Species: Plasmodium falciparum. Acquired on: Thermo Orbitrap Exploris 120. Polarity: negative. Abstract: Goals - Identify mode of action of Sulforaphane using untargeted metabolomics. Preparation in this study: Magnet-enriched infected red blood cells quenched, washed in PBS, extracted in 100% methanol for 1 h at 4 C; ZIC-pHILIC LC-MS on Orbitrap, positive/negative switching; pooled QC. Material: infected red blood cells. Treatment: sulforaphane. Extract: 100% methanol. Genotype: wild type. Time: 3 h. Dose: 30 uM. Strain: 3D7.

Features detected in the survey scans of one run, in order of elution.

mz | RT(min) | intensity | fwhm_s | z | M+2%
365.869 | 13.71 | 1.2e5 | 13 | - | -
438.847 | 13.71 | 9.9e4 | 14 | - | -
303.903 | 13.71 | 7.0e4 | 12 | 3 | -
524.815 | 13.71 | 6.4e4 | 14 | - | -
606.778 | 13.71 | 6.3e4 | 10 | - | -
500.815 | 13.71 | 6.3e4 | 18 | - | -
385.865 | 13.72 | 1.9e5 | 13 | - | -
418.851 | 13.72 | 1.9e5 | 11 | - | -
604.070 | 13.72 | 1.6e5 | 12 | 1 | -
471.833 | 13.72 | 1.4e5 | 13 | - | -
312.887 | 13.72 | 1.2e5 | 10 | - | -
458.826 | 13.72 | 1.0e5 | 22 | - | -
354.061 | 13.72 | 9.8e4 | 12 | - | -
278.188 | 13.72 | 7.9e4 | 66 | - | -
364.873 | 13.72 | 6.8e4 | 18 | - | -
272.883 | 13.74 | 4.3e5 | 5 | - | -
96.960 | 13.74 | 3.5e5 | 6 | - | -
192.911 | 13.74 | 2.2e5 | 8 | - | -
117.929 | 13.74 | 1.5e5 | 5 | - | -
196.903 | 13.74 | 1.0e5 | 5 | - | -
273.883 | 13.74 | 7.4e4 | 11 | - | -
648.763 | 13.74 | 7.1e4 | 11 | - | -
436.835 | 13.77 | 2.6e5 | 15 | - | -
332.883 | 13.77 | 1.6e5 | 11 | - | -
394.849 | 13.77 | 7.7e4 | 10 | - | -
414.845 | 13.77 | 6.6e4 | 11 | - | -
542.798 | 13.79 | 1.5e5 | 13 | - | -
476.827 | 13.79 | 1.3e5 | 14 | - | -
447.830 | 13.79 | 6.9e4 | 9 | - | -
341.866 | 13.79 | 6.4e4 | 13 | - | -
96.960 | 13.80 | 4.5e5 | 4 | - | -
370.863 | 13.80 | 2.3e5 | 16 | - | -
330.871 | 13.82 | 2.1e5 | 16 | - | -
570.268 | 13.83 | 3.9e5 | 4 | - | -
173.009 | 13.83 | 3.7e5 | 11 | - | -
85.029 | 13.83 | 8.3e4 | 15 | - | -
472.811 | 13.83 | 6.3e4 | 18 | - | -
129.019 | 13.85 | 1.8e5 | 13 | - | -
422.087 | 13.85 | 6.7e4 | 10 | - | -
172.958 | 13.86 | 4.0e5 | 43 | - | -
154.947 | 13.86 | 6.5e4 | 47 | - | -
406.839 | 13.88 | 7.0e4 | 16 | - | -
264.899 | 13.89 | 3.0e5 | 16 | - | -
260.883 | 13.89 | 1.2e5 | 13 | - | -
472.802 | 13.89 | 6.7e4 | 9 | - | -
158.934 | 13.91 | 1.9e5 | 14 | - | -
224.906 | 13.92 | 3.4e5 | 15 | - | -
88.988 | 13.92 | 2.6e5 | 18 | - | -
260.873 | 13.92 | 2.0e5 | 9 | - | -
300.866 | 13.92 | 9.7e4 | 9 | - | -
366.837 | 13.92 | 6.5e4 | 12 | - | -
118.942 | 13.94 | 2.7e5 | 13 | - | -
216.909 | 13.94 | 2.5e5 | 8 | - | -
175.025 | 13.94 | 1.3e5 | 13 | - | -
216.919 | 13.94 | 8.4e4 | 11 | - | -
300.875 | 13.94 | 7.2e4 | 14 | - | -
195.906 | 13.95 | 3.5e5 | 4 | - | -
238.891 | 13.95 | 1.4e5 | 9 | - | -
165.019 | 13.97 | 4.9e5 | 24 | 1 | -
238.901 | 13.97 | 1.0e5 | 12 | - | -
149.009 | 13.97 | 9.6e4 | 15 | - | -
548.312 | 13.97 | 7.4e4 | 12 | - | -
131.035 | 13.97 | 6.5e4 | 82 | - | -
729.521 | 13.98 | 4.3e5 | 16 | 1 | -
115.004 | 13.98 | 2.0e5 | 30 | - | -
549.296 | 13.98 | 8.5e4 | 7 | 1 | -
547.317 | 13.98 | 7.5e4 | 18 | - | -
531.255 | 13.98 | 7.4e4 | 31 | - | -
346.844 | 13.98 | 6.4e4 | 13 | - | -
743.537 | 14.00 | 2.8e5 | 17 | 1 | 10
240.880 | 14.02 | 1.1e5 | 12 | - | -
280.873 | 14.02 | 8.3e4 | 12 | - | -
147.030 | 14.02 | 7.1e4 | 23 | - | -
166.984 | 14.03 | 1.6e5 | 49 | - | -
757.552 | 14.03 | 1.1e5 | 15 | - | -
174.908 | 14.03 | 8.9e4 | 11 | - | -
533.253 | 14.03 | 7.5e4 | 33 | - | -
292.203 | 14.03 | 6.9e4 | 58 | - | -
350.870 | 14.05 | 7.6e4 | 11 | - | -
173.045 | 14.05 | 6.9e4 | 28 | - | -
244.906 | 14.06 | 1.9e5 | 12 | - | -
310.877 | 14.06 | 1.2e5 | 12 | - | -
240.890 | 14.06 | 1.1e5 | 8 | - | -
567.271 | 14.06 | 7.6e4 | 5 | - | -
204.913 | 14.08 | 2.3e5 | 10 | - | -
366.844 | 14.08 | 8.8e4 | 7 | - | -
713.474 | 14.09 | 1.8e5 | 26 | - | -
103.004 | 14.09 | 7.4e4 | 36 | - | -
296.856 | 14.09 | 7.2e4 | 6 | - | -
740.498 | 14.11 | 4.0e5 | 84 | 1 | 9
326.851 | 14.11 | 1.4e5 | 8 | - | -
178.934 | 14.11 | 1.0e5 | 12 | - | -
221.155 | 14.11 | 8.1e4 | 78 | - | -
138.941 | 14.12 | 1.4e5 | 18 | - | -
256.864 | 14.14 | 1.1e5 | 10 | - | -
382.818 | 14.14 | 9.2e4 | 8 | - | -
464.764 | 14.14 | 8.4e4 | 7 | - | -
714.478 | 14.14 | 7.4e4 | 23 | - | -
256.854 | 14.14 | 6.5e4 | 9 | - | -
260.880 | 14.15 | 2.6e5 | 10 | - | -
342.825 | 14.15 | 2.3e5 | 10 | - | -
312.830 | 14.15 | 6.6e4 | 9 | - | -
182.931 | 14.15 | 6.5e4 | 14 | - | -
220.887 | 14.17 | 5.6e5 | 13 | - | -
278.852 | 14.17 | 9.1e4 | 12 | - | -
222.885 | 14.17 | 7.5e4 | 11 | - | -
276.854 | 14.18 | 4.8e5 | 11 | - | -
398.792 | 14.18 | 1.4e5 | 9 | - | -
480.738 | 14.18 | 1.3e5 | 9 | - | -
399.250 | 14.18 | 1.1e5 | 63 | - | -
320.843 | 14.18 | 6.5e4 | 9 | - | -
482.736 | 14.18 | 6.4e4 | 6 | - | -
358.799 | 14.20 | 3.9e5 | 12 | - | -
139.975 | 14.20 | 2.9e5 | 5 | - | -
272.838 | 14.20 | 9.9e4 | 17 | - | -
451.350 | 14.20 | 7.7e4 | 20 | 1 | -
154.062 | 14.20 | 7.3e4 | 86 | - | -
118.918 | 14.22 | 1.1e5 | 6 | - | -
416.764 | 14.22 | 8.6e4 | 13 | - | -
360.797 | 14.23 | 1.1e5 | 11 | - | -
328.804 | 14.23 | 7.1e4 | 10 | - | -
414.766 | 14.25 | 2.2e5 | 12 | - | -
458.756 | 14.25 | 8.9e4 | 13 | - | -
498.710 | 14.25 | 8.8e4 | 15 | - | -
496.712 | 14.26 | 2.0e5 | 17 | - | -
596.668 | 14.26 | 1.1e5 | 14 | - | -
634.624 | 14.26 | 8.2e4 | 12 | - | -
224.166 | 14.32 | 1.5e5 | 60 | - | -
650.598 | 14.40 | 2.4e5 | 27 | - | -
570.650 | 14.40 | 8.0e4 | 27 | - | -
914.509 | 14.43 | 8.3e4 | 19 | - | -
117.019 | 14.45 | 4.2e5 | 130 | - | -
514.334 | 14.45 | 3.7e5 | 26 | - | -
850.510 | 14.45 | 1.3e5 | 25 | - | -
240.857 | 14.45 | 8.2e4 | 21 | - | -
725.619 | 14.45 | 8.0e4 | 20 | - | -
516.681 | 14.45 | 7.7e4 | 28 | - | -
613.641 | 14.45 | 7.4e4 | 22 | - | -
162.947 | 14.46 | 1.8e5 | 27 | - | -
663.619 | 14.46 | 9.4e4 | 25 | - | -
825.576 | 14.46 | 7.1e4 | 16 | - | -
97.984 | 14.48 | 2.6e5 | 22 | - | -
576.684 | 14.48 | 1.6e5 | 29 | - | -
926.422 | 14.48 | 8.7e4 | 19 | - | -
693.619 | 14.48 | 8.2e4 | 20 | - | -
876.554 | 14.48 | 7.7e4 | 23 | - | -
743.597 | 14.48 | 6.5e4 | 21 | - | -
990.421 | 14.48 | 6.4e4 | 23 | - | -
676.641 | 14.49 | 2.0e5 | 27 | - | -
254.872 | 14.49 | 1.3e5 | 27 | - | -
538.728 | 14.49 | 1.2e5 | 31 | - | -
260.906 | 14.49 | 9.6e4 | 18 | - | -
790.508 | 14.49 | 9.1e4 | 26 | - | -
119.002 | 14.49 | 8.9e4 | 26 | - | -
93.020 | 14.49 | 7.2e4 | 26 | - | -
595.662 | 14.49 | 7.1e4 | 16 | - | -
724.620 | 14.49 | 6.9e4 | 9 | - | -
430.740 | 14.51 | 6.3e5 | 33 | 1 | 42
474.730 | 14.51 | 4.8e5 | 31 | 1 | 43
612.642 | 14.51 | 3.9e5 | 29 | - | -
536.730 | 14.51 | 2.7e5 | 31 | - | -
614.640 | 14.51 | 2.6e5 | 27 | - | -
679.504 | 14.51 | 2.2e5 | 43 | 1 | -
888.466 | 14.51 | 1.5e5 | 24 | 1 | 99
644.641 | 14.51 | 1.4e5 | 22 | - | -
814.553 | 14.51 | 1.3e5 | 16 | - | -
643.641 | 14.51 | 1.2e5 | 16 | - | -
525.707 | 14.51 | 1.2e5 | 22 | - | -
75.278 | 14.51 | 1.1e5 | 43 | - | -
593.663 | 14.51 | 1.1e5 | 22 | - | -
298.862 | 14.51 | 1.1e5 | 25 | - | -
210.882 | 14.51 | 1.1e5 | 20 | - | -
662.619 | 14.51 | 8.6e4 | 22 | - | -
775.598 | 14.51 | 7.6e4 | 20 | - | -
376.771 | 14.52 | 4.4e5 | 33 | - | -
712.598 | 14.52 | 2.6e5 | 26 | 1 | 73
636.686 | 14.52 | 2.0e5 | 29 | - | -
200.903 | 14.52 | 1.6e5 | 17 | - | -
568.652 | 14.52 | 1.4e5 | 30 | - | -
625.663 | 14.52 | 1.3e5 | 18 | 1 | -
852.509 | 14.52 | 1.2e5 | 24 | - | -
762.576 | 14.52 | 7.8e4 | 18 | - | -
130.975 | 14.52 | 6.3e4 | 23 | - | -
436.774 | 14.54 | 5.5e5 | 32 | - | -
574.686 | 14.54 | 3.1e5 | 28 | 1 | -
216.916 | 14.54 | 2.8e5 | 19 | - | -
172.926 | 14.54 | 1.8e5 | 18 | - | -
694.619 | 14.54 | 1.3e5 | 19 | - | -
776.597 | 14.54 | 9.4e4 | 26 | - | -
912.510 | 14.54 | 7.1e4 | 21 | - | -
512.685 | 14.55 | 7.0e5 | 31 | - | -
514.683 | 14.55 | 3.4e5 | 30 | - | -
438.772 | 14.55 | 1.9e5 | 32 | - | -
156.913 | 14.55 | 1.5e5 | 24 | - | -
928.420 | 14.55 | 9.3e4 | 26 | - | -
774.598 | 14.55 | 9.1e4 | 23 | - | -
836.599 | 14.55 | 8.1e4 | 21 | - | -
874.555 | 14.55 | 8.0e4 | 20 | 1 | -
1028.377 | 14.55 | 7.7e4 | 23 | - | -
913.511 | 14.55 | 7.1e4 | 18 | - | -
812.554 | 14.57 | 1.4e5 | 20 | 1 | -
788.510 | 14.57 | 9.9e4 | 27 | - | -
638.685 | 14.57 | 9.8e4 | 31 | - | -
392.784 | 14.57 | 9.5e4 | 27 | - | -
744.597 | 14.57 | 8.5e4 | 20 | - | -
682.596 | 14.57 | 7.7e4 | 19 | - | -
118.918 | 14.57 | 7.5e4 | 11 | - | -
378.769 | 14.57 | 7.3e4 | 31 | - | -
1026.377 | 14.57 | 7.2e4 | 25 | - | -
664.618 | 14.57 | 6.9e4 | 20 | - | -
732.575 | 14.57 | 6.8e4 | 16 | 1 | -
616.638 | 14.57 | 6.7e4 | 29 | - | -
674.642 | 14.58 | 3.3e5 | 28 | 1 | -
74.968 | 14.58 | 1.8e5 | 24 | - | -
624.664 | 14.58 | 1.1e5 | 21 | - | -
844.554 | 14.58 | 8.6e4 | 23 | 1 | -
451.308 | 14.58 | 7.8e4 | 61 | - | -
763.575 | 14.58 | 7.7e4 | 22 | - | -
398.818 | 14.58 | 7.1e4 | 35 | - | -
451.312 | 14.58 | 6.3e4 | 8 | - | -
750.554 | 14.60 | 1.8e5 | 25 | 1 | 79
652.596 | 14.60 | 1.7e5 | 27 | - | -
695.618 | 14.60 | 6.7e4 | 23 | - | -
782.553 | 14.60 | 6.5e4 | 21 | - | -
783.552 | 14.60 | 6.4e4 | 11 | - | -
524.708 | 14.61 | 1.0e5 | 22 | - | -
594.663 | 14.63 | 1.2e5 | 22 | - | -
736.643 | 14.63 | 9.0e4 | 27 | - | -
794.575 | 14.63 | 8.6e4 | 16 | - | -
645.640 | 14.64 | 6.8e4 | 21 | - | -
453.336 | 14.67 | 3.7e5 | 69 | - | -
498.710 | 14.80 | 8.3e4 | 16 | - | -
71.014 | 14.81 | 9.1e4 | 268 | - | -
360.797 | 14.86 | 7.5e4 | 18 | - | -
294.851 | 14.86 | 6.6e4 | 16 | - | -
451.350 | 14.87 | 6.7e4 | 51 | - | -
276.854 | 14.89 | 3.0e5 | 16 | - | -
490.306 | 14.92 | 1.4e5 | 37 | - | -
220.887 | 14.93 | 3.4e5 | 17 | - | -
342.825 | 14.93 | 1.2e5 | 11 | - | -
398.792 | 14.93 | 6.3e4 | 12 | - | -
254.863 | 14.95 | 1.2e5 | 14 | - | -
172.917 | 14.95 | 7.4e4 | 23 | - | -
489.303 | 14.96 | 6.1e5 | 37 | - | -
260.880 | 14.98 | 1.2e5 | 13 | - | -
238.889 | 14.98 | 7.3e4 | 16 | - | -
307.151 | 15.00 | 3.7e5 | 18 | - | -
226.164 | 15.00 | 3.5e5 | 114 | - | -
138.941 | 15.00 | 8.2e4 | 20 | - | -
236.105 | 15.04 | 1.4e5 | 40 | - | -
611.403 | 15.04 | 1.2e5 | 38 | 1 | -
172.958 | 15.06 | 5.3e5 | 10 | - | -
204.913 | 15.06 | 8.4e4 | 18 | - | -
370.235 | 15.06 | 6.5e4 | 29 | - | -
195.906 | 15.07 | 3.3e5 | 4 | - | -
117.929 | 15.07 | 1.3e5 | 5 | - | -
192.911 | 15.07 | 1.2e5 | 6 | - | -
100.986 | 15.07 | 8.9e4 | 35 | - | -
166.054 | 15.10 | 2.9e5 | 35 | - | -
745.512 | 15.10 | 6.3e4 | 20 | 1 | -
386.238 | 15.12 | 3.6e5 | 39 | 1 | -
74.994 | 15.12 | 1.3e5 | 53 | - | -
172.958 | 15.13 | 6.2e5 | 12 | - | -
166.984 | 15.13 | 2.9e5 | 28 | - | -
165.041 | 15.13 | 1.4e5 | 4 | - | -
154.947 | 15.13 | 8.6e4 | 28 | - | -
191.020 | 15.15 | 4.9e5 | 12 | - | -
398.824 | 15.15 | 1.3e5 | 8 | - | -
547.317 | 15.15 | 8.6e4 | 24 | - | -
729.521 | 15.15 | 7.9e4 | 17 | 1 | -
195.051 | 15.15 | 7.7e4 | 34 | - | -
478.791 | 15.15 | 7.2e4 | 9 | - | -
548.312 | 15.16 | 9.2e4 | 19 | 1 | -
356.814 | 15.19 | 1.2e5 | 8 | - | -
421.958 | 15.19 | 6.5e4 | 7 | - | -
340.840 | 15.21 | 2.7e5 | 8 | - | -
362.822 | 15.21 | 7.4e4 | 7 | - | -
118.918 | 15.26 | 8.6e4 | 4 | - | -
134.895 | 15.26 | 7.2e4 | 6 | - | -
172.958 | 15.30 | 6.1e5 | 5 | - | -
131.083 | 15.32 | 2.4e5 | 7 | - | -
173.957 | 15.32 | 6.4e4 | 24 | - | -
147.030 | 15.36 | 9.8e4 | 110 | - | -
175.025 | 15.36 | 7.7e4 | 38 | - | -
171.030 | 15.36 | 6.3e4 | 27 | - | -
111.009 | 15.39 | 1.9e5 | 12 | - | -
238.882 | 15.39 | 1.2e5 | 6 | - | -
152.986 | 15.39 | 8.6e4 | 9 | - | -
95.976 | 15.39 | 6.8e4 | 18 | - | -
549.296 | 15.41 | 5.1e5 | 7 | 1 | -
196.976 | 15.41 | 2.6e5 | 8 | - | -
278.872 | 15.41 | 1.5e5 | 10 | - | -
298.830 | 15.41 | 1.2e5 | 11 | - | -
358.850 | 15.41 | 1.1e5 | 12 | - | -
516.747 | 15.41 | 9.5e4 | 8 | - | -
271.858 | 15.41 | 8.8e4 | 9 | - | -
210.992 | 15.41 | 7.5e4 | 10 | - | -
158.925 | 15.41 | 6.7e4 | 5 | - | -
538.730 | 15.41 | 6.6e4 | 8 | - | -
196.895 | 15.43 | 2.5e5 | 8 | - | -
249.876 | 15.43 | 2.4e5 | 8 | - | -
143.916 | 15.43 | 2.1e5 | 13 | - | -
194.927 | 15.43 | 1.1e5 | 6 | - | -
138.971 | 15.43 | 8.5e4 | 9 | - | -
146.921 | 15.43 | 6.4e4 | 11 | - | -
139.007 | 15.43 | 6.3e4 | 10 | - | -
500.773 | 15.44 | 4.0e5 | 7 | - | -
298.858 | 15.44 | 3.6e5 | 6 | - | -
276.847 | 15.44 | 2.8e5 | 10 | - | -
174.937 | 15.44 | 2.6e5 | 7 | - | -
394.846 | 15.44 | 2.0e5 | 6 | - | -
274.872 | 15.44 | 1.8e5 | 8 | - | -
268.856 | 15.44 | 1.7e5 | 9 | - | -
376.836 | 15.44 | 1.5e5 | 6 | - | -
522.755 | 15.44 | 1.5e5 | 8 | - | -
338.817 | 15.44 | 1.4e5 | 5 | - | -
118.942 | 15.44 | 1.1e5 | 8 | - | -
196.885 | 15.44 | 1.1e5 | 6 | - | -
88.988 | 15.44 | 1.1e5 | 10 | - | -
483.202 | 15.44 | 1.1e5 | 7 | - | -
279.847 | 15.44 | 8.8e4 | 9 | - | -
138.932 | 15.44 | 6.9e4 | 9 | - | -
93.020 | 15.44 | 6.8e4 | 6 | - | -
576.769 | 15.44 | 6.4e4 | 7 | - | -
257.865 | 15.46 | 2.3e5 | 7 | - | -
282.856 | 15.46 | 1.9e5 | 12 | - | -
260.867 | 15.46 | 1.8e5 | 9 | 2 | -
276.839 | 15.46 | 1.7e5 | 10 | - | -
252.915 | 15.46 | 1.3e5 | 7 | - | -
469.186 | 15.46 | 1.1e5 | 7 | - | -
500.760 | 15.46 | 8.6e4 | 6 | - | -
158.926 | 15.46 | 7.4e4 | 6 | - | -
357.141 | 15.46 | 6.4e4 | 7 | - | -
522.742 | 15.46 | 6.3e4 | 7 | - | -
149.009 | 15.47 | 2.4e5 | 12 | - | -
121.041 | 15.47 | 1.4e5 | 13 | - | -
300.854 | 15.47 | 1.0e5 | 12 | - | -
316.832 | 15.47 | 7.1e4 | 11 | - | -
195.906 | 15.52 | 6.5e5 | 19 | - | -
272.883 | 15.52 | 3.5e5 | 17 | - | -
216.854 | 15.52 | 2.4e5 | 8 | - | -
192.911 | 15.52 | 2.0e5 | 19 | - | -
294.831 | 15.52 | 1.6e5 | 6 | - | -
273.883 | 15.52 | 6.4e4 | 18 | - | -
485.160 | 15.52 | 6.3e4 | 5 | - | -
165.041 | 15.53 | 1.4e5 | 15 | - | -
117.929 | 15.56 | 4.2e5 | 7 | - | -
114.934 | 15.56 | 1.9e5 | 8 | - | -
118.918 | 15.56 | 1.2e5 | 6 | - | -
196.903 | 15.56 | 8.3e4 | 21 | - | -
118.927 | 15.56 | 7.7e4 | 20 | - | -
570.268 | 15.59 | 1.2e5 | 29 | 1 | -
121.041 | 15.61 | 1.4e5 | 17 | - | -
172.958 | 15.64 | 6.6e5 | 8 | - | -
263.097 | 15.67 | 2.6e5 | 25 | - | -
489.303 | 15.69 | 1.9e5 | 51 | - | -
128.035 | 15.75 | 1.7e5 | 176 | - | -
203.089 | 15.76 | 1.3e5 | 14 | - | -
313.186 | 15.76 | 1.3e5 | 11 | 1 | -
165.041 | 15.78 | 1.5e5 | 21 | - | -
319.063 | 15.79 | 5.5e5 | 9 | 1 | 7
597.435 | 15.79 | 1.9e5 | 11 | 1 | 11
371.266 | 15.79 | 9.3e4 | 12 | - | -
313.089 | 15.79 | 7.2e4 | 11 | - | -
265.057 | 15.79 | 7.1e4 | 13 | - | -
185.091 | 15.79 | 7.0e4 | 12 | - | -
386.238 | 15.81 | 5.2e5 | 123 | - | -
219.066 | 15.81 | 1.2e5 | 13 | - | -
224.166 | 15.81 | 9.4e4 | 32 | 1 | -
370.235 | 15.83 | 7.3e4 | 45 | - | -
169.098 | 15.84 | 2.6e5 | 38 | - | -
166.984 | 15.86 | 3.5e5 | 23 | - | -
170.082 | 15.86 | 7.9e4 | 138 | - | -
569.265 | 15.89 | 3.6e5 | 30 | - | -
80.965 | 15.93 | 4.0e5 | 147 | - | -
166.054 | 15.98 | 3.3e5 | 25 | - | -
272.883 | 16.07 | 1.9e5 | 14 | - | -
117.929 | 16.07 | 1.4e5 | 11 | - | -
192.911 | 16.07 | 1.2e5 | 7 | - | -
191.020 | 16.12 | 5.9e5 | 9 | - | -
166.054 | 16.17 | 4.4e5 | 22 | - | -
187.061 | 16.17 | 7.4e4 | 166 | - | -
191.020 | 16.20 | 5.1e5 | 22 | - | -
124.040 | 16.27 | 6.3e4 | 178 | - | -
121.041 | 16.29 | 1.3e5 | 37 | - | -
95.976 | 16.29 | 7.9e4 | 34 | - | -
272.894 | 16.41 | 9.1e4 | 18 | - | -
208.935 | 16.43 | 9.2e4 | 28 | - | -
203.056 | 16.44 | 6.4e4 | 108 | - | -
91.040 | 16.54 | 1.4e5 | 188 | - | -
121.041 | 16.55 | 1.5e5 | 54 | - | -
195.906 | 16.58 | 2.8e5 | 4 | - | -
131.082 | 16.58 | 2.3e5 | 6 | - | -
272.883 | 16.58 | 1.7e5 | 4 | - | -
569.265 | 16.58 | 1.6e5 | 4 | - | -
192.911 | 16.58 | 1.0e5 | 5 | - | -
598.390 | 16.61 | 6.2e4 | 40 | - | -
384.192 | 16.63 | 1.3e5 | 21 | - | -
195.086 | 16.64 | 1.9e5 | 21 | - | -
229.062 | 16.66 | 1.3e5 | 21 | - | -
